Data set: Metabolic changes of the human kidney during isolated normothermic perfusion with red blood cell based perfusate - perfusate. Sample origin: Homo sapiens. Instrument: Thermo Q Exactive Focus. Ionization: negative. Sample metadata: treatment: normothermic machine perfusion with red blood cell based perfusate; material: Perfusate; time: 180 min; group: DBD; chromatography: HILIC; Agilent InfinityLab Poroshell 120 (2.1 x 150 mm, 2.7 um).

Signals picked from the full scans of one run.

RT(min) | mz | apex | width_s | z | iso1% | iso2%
16.43 | 78.958 | 1.5e5 | 6 | - | - | -
16.44 | 96.977 | 9.0e4 | 34 | - | - | -
16.44 | 136.991 | 6.7e4 | 54 | - | - | -
16.45 | 125.900 | 3.9e4 | 2 | - | - | -
16.48 | 181.071 | 3.4e4 | 10 | - | - | -
16.48 | 156.895 | 3.3e4 | 17 | - | - | -
16.49 | 115.007 | 1.9e5 | 10 | - | - | -
16.49 | 221.066 | 2.9e4 | 157 | - | - | -
16.49 | 78.959 | 1.3e5 | 4 | - | - | -
16.49 | 76.970 | 6.1e4 | 3 | - | - | -
16.50 | 125.900 | 3.3e4 | 4 | - | - | -
16.51 | 175.016 | 1.3e5 | 3 | - | - | -
16.51 | 174.907 | 3.5e4 | 5 | - | - | -
16.54 | 78.958 | 1.7e5 | 11 | - | - | -
16.54 | 175.019 | 1.6e5 | 14 | - | - | -
16.56 | 125.900 | 3.1e4 | 5 | - | - | -
16.56 | 130.060 | 3.1e4 | 3 | - | - | -
16.57 | 76.970 | 5.4e4 | 4 | - | - | -
16.58 | 119.070 | 5.7e4 | 14 | - | - | -
16.60 | 175.016 | 1.3e5 | 8 | - | - | -
16.61 | 78.958 | 1.5e5 | 2 | - | - | -
16.61 | 76.970 | 6.1e4 | 4 | - | - | -
16.62 | 174.907 | 3.0e4 | 7 | - | - | -
16.67 | 175.005 | 3.2e4 | 30 | - | - | -
16.67 | 174.893 | 1.5e5 | 4 | - | - | -
16.67 | 80.974 | 1.1e5 | 15 | - | - | -
16.67 | 130.060 | 3.2e4 | 4 | - | - | -
16.69 | 78.958 | 1.6e5 | 8 | - | - | -
16.69 | 119.070 | 5.6e4 | 6 | - | - | -
16.71 | 151.040 | 3.9e4 | 140 | - | - | -
16.73 | 294.831 | 2.1e5 | 5 | 1 | 29 | 13
16.73 | 217.853 | 2.0e5 | 4 | - | - | -
16.73 | 214.859 | 7.9e4 | 4 | - | - | -
16.73 | 218.852 | 4.9e4 | 3 | - | - | -
16.76 | 78.958 | 1.6e5 | 9 | - | - | -
16.76 | 136.991 | 5.9e4 | 14 | - | - | -
16.76 | 305.875 | 3.7e4 | 10 | - | - | -
16.78 | 76.970 | 7.1e4 | 8 | - | - | -
16.81 | 550.829 | 2.8e4 | 2 | - | - | -
16.81 | 115.007 | 2.0e5 | 14 | - | - | -
